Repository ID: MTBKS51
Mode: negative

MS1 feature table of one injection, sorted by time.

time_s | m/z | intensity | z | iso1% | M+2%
100 | 606.867 | 3.2e1 | - | - | -
100 | 359.616 | 3.1e1 | - | - | -
100 | 600.037 | 3.0e1 | - | - | -
100 | 608.879 | 2.0e1 | - | - | -
100 | 359.385 | 1.9e1 | - | - | -
100 | 1211.980 | 1.8e1 | - | - | -
100 | 1158.016 | 1.5e1 | - | - | -
100 | 1179.968 | 8.1e0 | - | - | -
100 | 1266.930 | 8.1e0 | - | - | -
101 | 508.904 | 4.5e1 | - | - | -
101 | 765.970 | 3.9e1 | - | - | -
101 | 358.858 | 3.3e1 | - | - | -
101 | 164.969 | 2.9e1 | - | - | -
101 | 1209.965 | 2.5e1 | - | - | -
101 | 101.024 | 2.4e1 | - | - | -
101 | 1227.979 | 1.6e1 | 1 | 74 | -
101 | 242.001 | 1.4e1 | - | - | -
101 | 118.008 | 1.4e1 | - | - | -
101 | 1514.002 | 1.2e1 | - | - | -
101 | 1062.948 | 1.0e1 | - | - | -
102 | 773.967 | 5.0e1 | - | - | -
102 | 1511.041 | 2.3e1 | - | - | -
102 | 246.847 | 9.9e0 | - | - | -
102 | 360.703 | 9.1e0 | - | - | -
102 | 662.066 | 1.4e1 | - | - | -
102 | 1082.123 | 1.1e1 | - | - | -
102 | 179.881 | 1.1e1 | - | - | -
102 | 344.901 | 7.1e0 | - | - | -
103 | 1137.040 | 3.7e1 | - | - | -
103 | 778.962 | 2.9e1 | - | - | -
103 | 891.173 | 1.6e1 | - | - | -
103 | 566.040 | 1.0e1 | - | - | -
104 | 527.958 | 5.5e1 | - | - | -
104 | 359.765 | 2.6e1 | - | - | -
104 | 152.894 | 1.7e1 | - | - | -
104 | 138.966 | 9.1e0 | - | - | -
104 | 511.987 | 3.0e1 | - | - | -
104 | 816.952 | 2.0e1 | - | - | -
105 | 807.922 | 2.8e1 | - | - | -
105 | 226.874 | 1.4e1 | - | - | -
